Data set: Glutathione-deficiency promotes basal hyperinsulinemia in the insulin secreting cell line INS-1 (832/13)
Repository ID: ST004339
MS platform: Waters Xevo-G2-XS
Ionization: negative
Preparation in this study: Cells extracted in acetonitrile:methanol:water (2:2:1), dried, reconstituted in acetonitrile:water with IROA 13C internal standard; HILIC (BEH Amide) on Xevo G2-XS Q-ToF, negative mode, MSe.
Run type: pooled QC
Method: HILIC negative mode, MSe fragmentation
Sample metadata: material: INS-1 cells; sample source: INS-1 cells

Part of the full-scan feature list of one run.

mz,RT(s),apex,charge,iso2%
480.091,485,6.8e3,-,-
138.967,485,3.7e3,-,-
642.170,485,2.8e3,-,-
96.968,486,9.5e3,-,-
535.961,486,8.1e3,-,-
935.252,486,3.3e3,-,-
254.914,486,2.9e3,-,-
398.823,487,4.0e4,-,-
415.094,487,4.0e3,-,-
427.074,488,5.5e3,-,-
563.123,488,2.6e3,-,-
442.140,488,2.3e3,-,-
1137.356,489,2.5e4,1,-
215.075,489,2.5e3,-,-
280.101,490,1.0e4,-,-
557.167,490,3.3e3,-,-
310.098,490,2.2e3,-,-
159.113,491,1.1e4,-,-
552.004,491,7.6e3,-,-
472.037,491,4.3e3,-,-
486.130,491,3.9e3,-,-
380.141,491,2.3e3,-,-
1118.390,493,4.4e4,-,-
217.004,493,1.8e4,-,-
217.001,494,1.2e4,-,-
431.146,494,3.6e3,-,-
1128.328,495,5.1e3,-,-
329.005,496,5.2e3,-,-
401.070,496,3.1e3,-,-
296.875,496,2.9e3,-,-
513.131,496,2.1e3,-,-
477.188,497,7.4e3,-,-
118.040,497,3.7e3,-,-
476.193,497,2.3e3,-,-
252.924,498,6.5e3,-,-
427.080,498,5.0e3,-,-
162.030,498,4.0e3,-,-
285.016,498,2.4e3,-,-
295.880,499,2.3e3,-,-
294.883,500,1.3e4,-,-
